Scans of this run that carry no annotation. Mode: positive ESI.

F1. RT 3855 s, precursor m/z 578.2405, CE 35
559.2851 (1.00),
560.3450 (0.49),
401.2774 (0.35),
234.1005 (0.31),
328.3163 (0.26),
402.2800 (0.25),
303.2407 (0.17),
403.2732 (0.16),
542.3984 (0.15),
541.2683 (0.12),
385.4188 (0.12),
305.2219 (0.12),
431.2310 (0.11),
407.2298 (0.09),
561.4074 (0.09),
430.2724 (0.06),
448.2797 (0.06),
514.3858 (0.06),
389.0970 (0.05),
531.3614 (0.05),
413.2687 (0.05),
543.3047 (0.05),
404.3485 (0.04),
176.9820 (0.04),
568.4898 (0.03),
532.3383 (0.03),
449.2451 (0.03),
371.2464 (0.03),
524.3652 (0.03),
248.2153 (0.03),
351.0531 (0.02),
345.2855 (0.02),
513.3847 (0.02),
358.7418 (0.02),
429.6713 (0.02),
523.2942 (0.02)

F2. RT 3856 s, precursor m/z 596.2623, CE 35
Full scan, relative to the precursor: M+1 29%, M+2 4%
564.2182 (1.00),
552.4306 (0.38),
520.3275 (0.08),
435.2395 (0.07),
521.2981 (0.07),
578.3777 (0.05),
467.2408 (0.04),
489.3058 (0.03),
466.3937 (0.03),
577.4279 (0.02),
546.3987 (0.02),
503.4471 (0.01),
449.3525 (0.01),
257.0880 (0.01),
448.3405 (0.01),
502.6589 (0.01),
493.3956 (0.01)

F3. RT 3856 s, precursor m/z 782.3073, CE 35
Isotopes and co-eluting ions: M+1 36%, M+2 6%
654.4360 (1.00),
655.4014 (0.70),
377.1564 (0.34),
506.3241 (0.25),
653.5312 (0.25),
507.2942 (0.23),
378.2070 (0.19),
302.0659 (0.14),
359.1514 (0.13),
508.2751 (0.10),
277.1868 (0.10),
360.2091 (0.10),
765.4295 (0.08),
708.3842 (0.08),
379.2765 (0.08),
579.3304 (0.07),
766.3972 (0.07),
709.3726 (0.06),
303.1524 (0.06),
284.9125 (0.06),
580.3640 (0.06),
278.2973 (0.05),
637.3764 (0.04),
488.3020 (0.04),
274.1921 (0.04),
636.3642 (0.04),
361.1442 (0.04),
279.2087 (0.04),
489.4222 (0.03),
286.2344 (0.03),
308.2417 (0.03),
341.1544 (0.02),
275.0742 (0.02),
342.2123 (0.02),
331.3071 (0.02),
578.5522 (0.02)

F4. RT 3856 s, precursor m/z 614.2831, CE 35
485.2773 (1.00),
467.2585 (0.94),
596.4543 (0.59),
449.3246 (0.31),
595.4509 (0.27),
581.5269 (0.23),
539.3301 (0.23),
308.2537 (0.22),
307.0831 (0.18),
466.4734 (0.11),
582.4306 (0.10),
564.2858 (0.09),
563.2875 (0.09),
483.3834 (0.09),
348.2834 (0.07),
567.7197 (0.07),
297.0682 (0.07),
555.6488 (0.06),
410.3210 (0.05),
434.7716 (0.05),
533.4288 (0.05),
179.0100 (0.04),
538.4612 (0.04),
578.2405 (0.04),
428.2338 (0.04),
577.3940 (0.04),
520.3797 (0.04),
253.2586 (0.04),
382.2150 (0.04),
552.4103 (0.04),
569.4842 (0.03),
454.3141 (0.03),
523.0179 (0.03),
402.2037 (0.03),
452.4305 (0.03),
279.0548 (0.03)

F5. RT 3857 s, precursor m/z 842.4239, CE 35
824.5554 (1.00),
806.6420 (0.42),
664.5035 (0.24),
788.5969 (0.22),
628.5353 (0.21),
731.4960 (0.18),
703.5062 (0.16),
823.9415 (0.16),
430.3348 (0.15),
584.5580 (0.15),
600.4787 (0.14),
492.3994 (0.14),
471.4721 (0.14),
499.5206 (0.13),
517.3450 (0.12),
744.3837 (0.11),
363.2643 (0.11),
767.6138 (0.11),
476.4694 (0.11),
646.5891 (0.11),
610.4583 (0.11),
510.3141 (0.10),
659.5184 (0.10),
417.3661 (0.10),
364.2869 (0.10),
686.4144 (0.10),
535.5385 (0.10),
498.4932 (0.09),
778.4465 (0.09),
349.3642 (0.08),
446.0286 (0.08),
654.6045 (0.08),
713.5101 (0.07),
669.3264 (0.07),
567.3270 (0.07),
675.7516 (0.07)

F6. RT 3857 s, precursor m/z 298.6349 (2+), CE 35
282.6804 (1.00),
444.2165 (0.53),
412.2494 (0.28),
153.1109 (0.23),
233.5992 (0.13),
281.2163 (0.08),
268.6806 (0.08),
280.1747 (0.08),
267.2291 (0.07),
290.0930 (0.05),
186.1733 (0.03),
135.1863 (0.03),
257.1298 (0.03),
289.4027 (0.03),
240.3419 (0.03),
256.2774 (0.03),
206.6014 (0.02),
130.0629 (0.02),
174.0564 (0.02),
159.9606 (0.02),
249.6451 (0.02),
273.8125 (0.02),
136.0362 (0.02),
270.4300 (0.02),
315.1646 (0.02),
238.1434 (0.02),
252.1371 (0.02),
214.2018 (0.02),
254.2179 (0.01),
263.2047 (0.01),
107.1069 (0.01),
255.1058 (0.01),
195.3707 (0.01),
188.2009 (0.01),
271.3455 (0.01),
185.2863 (0.01)

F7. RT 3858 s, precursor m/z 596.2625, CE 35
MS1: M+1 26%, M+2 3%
564.2523 (1.00),
552.3893 (0.54),
565.2728 (0.44),
553.4517 (0.13),
520.4207 (0.11),
521.3124 (0.10),
578.3348 (0.08),
435.4095 (0.06),
467.3572 (0.05),
466.4269 (0.04),
579.3447 (0.03),
503.4067 (0.03),
477.3083 (0.03),
522.4843 (0.02),
510.3936 (0.02),
489.1240 (0.02),
436.2782 (0.02),
449.3849 (0.02),
534.4282 (0.01),
450.4243 (0.01),
478.3818 (0.01),
384.2000 (0.01),
468.3266 (0.01),
560.4005 (0.01),
546.3031 (0.01),
308.2622 (0.01),
561.3718 (0.01),
276.0756 (0.01)

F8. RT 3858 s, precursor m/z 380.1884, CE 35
362.2482 (1.00),
305.3707 (0.21),
361.1877 (0.20),
275.2794 (0.18),
241.2586 (0.13),
121.9699 (0.09),
293.1996 (0.09),
316.2731 (0.07),
370.7686 (0.07),
350.3182 (0.07),
352.1901 (0.06),
290.3160 (0.06),
320.1621 (0.06),
363.2561 (0.06),
334.2390 (0.05),
368.0471 (0.05),
344.0096 (0.05),
317.2177 (0.05),
306.3463 (0.05),
319.0113 (0.04),
336.3434 (0.04),
272.9944 (0.04),
292.2982 (0.04),
308.3527 (0.03),
128.9717 (0.03),
351.2541 (0.03),
315.2985 (0.03),
333.4014 (0.03),
359.2080 (0.03),
366.1898 (0.03),
369.1971 (0.03),
279.1606 (0.03),
143.1451 (0.02),
181.1656 (0.02),
318.3899 (0.02),
233.0989 (0.02)

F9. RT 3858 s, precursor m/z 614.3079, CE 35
467.3567 (1.00),
485.3569 (0.96),
596.3870 (0.88),
449.3196 (0.31),
307.1472 (0.25),
581.3316 (0.25),
582.2971 (0.24),
564.2783 (0.23),
595.4272 (0.21),
484.2341 (0.21),
308.0801 (0.19),
466.5120 (0.17),
539.4463 (0.17),
570.5128 (0.11),
597.3773 (0.10),
435.2155 (0.09),
563.1791 (0.08),
506.5859 (0.08),
605.0957 (0.07),
510.3216 (0.07),
578.5562 (0.07),
586.2662 (0.07),
382.1885 (0.06),
594.7543 (0.06),
380.3067 (0.06),
348.4037 (0.06),
291.1860 (0.05),
465.4860 (0.05),
453.3908 (0.05),
296.9880 (0.05),
369.3521 (0.05),
554.5647 (0.04),
551.0584 (0.04),
476.3872 (0.04),
452.3708 (0.04),
330.1939 (0.04)

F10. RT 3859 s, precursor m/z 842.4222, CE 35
824.5726 (1.00),
806.6188 (0.44),
788.4727 (0.28),
703.6588 (0.27),
628.4092 (0.23),
430.3987 (0.21),
584.4474 (0.21),
492.2748 (0.18),
731.4969 (0.17),
517.4568 (0.17),
554.5193 (0.16),
744.6156 (0.15),
713.5457 (0.15),
600.6146 (0.15),
686.5674 (0.15),
498.4700 (0.15),
510.4884 (0.14),
476.2105 (0.14),
363.2697 (0.14),
610.5417 (0.14),
749.3970 (0.13),
349.3399 (0.13),
721.5526 (0.13),
646.4921 (0.12),
489.6964 (0.12),
664.4297 (0.12),
685.5162 (0.11),
556.6472 (0.11),
566.5095 (0.10),
618.6391 (0.10),
778.4263 (0.10),
796.6727 (0.09),
507.4592 (0.09),
785.6168 (0.09),
417.4409 (0.09),
501.5774 (0.08)

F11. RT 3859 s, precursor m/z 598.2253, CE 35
565.2121 (1.00),
553.3569 (0.43),
566.3175 (0.40),
580.2875 (0.22),
451.3883 (0.20),
554.4365 (0.16),
469.3474 (0.13),
579.5144 (0.09),
521.3536 (0.09),
523.3444 (0.07),
522.3726 (0.07),
437.4467 (0.06),
468.5241 (0.06),
419.3992 (0.05),
348.2285 (0.05),
552.1678 (0.05),
436.3449 (0.05),
291.2247 (0.03),
467.4108 (0.03),
177.0407 (0.03),
490.3052 (0.03),
307.1949 (0.02),
450.5405 (0.02),
478.3242 (0.02),
366.2585 (0.02),
433.1660 (0.02),
435.3811 (0.02),
231.1458 (0.02),
273.1792 (0.02),
305.6782 (0.02),
301.1669 (0.02),
504.3079 (0.02),
376.2533 (0.01),
334.2755 (0.01),
505.3808 (0.01),
562.2983 (0.01)

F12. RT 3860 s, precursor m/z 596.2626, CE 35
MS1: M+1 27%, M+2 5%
564.2463 (1.00),
552.3836 (0.60),
565.3527 (0.29),
553.3793 (0.19),
521.3232 (0.10),
520.3674 (0.08),
435.2673 (0.08),
578.3041 (0.07),
466.4010 (0.04),
579.4279 (0.04),
467.2883 (0.04),
522.3633 (0.03),
489.4190 (0.02),
436.2665 (0.02),
503.3693 (0.02),
477.3206 (0.02),
418.3422 (0.02),
449.2798 (0.01),
450.2967 (0.01),
468.3297 (0.01),
510.1924 (0.01),
546.3868 (0.01),
560.2746 (0.01),
417.2115 (0.01),
241.1926 (0.01),
448.2565 (0.01),
502.6832 (0.01),
493.5030 (0.01)

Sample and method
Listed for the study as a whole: Petroselinum crispum, blank sample
Acquired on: LTQ-FT (Thermo Fisher Scientific)
This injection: treatment: cultivation shelf grown; organism: Petroselinum crispum; tissue: root; cultivar: Paramount
Data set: LC-MS analysis of parsley
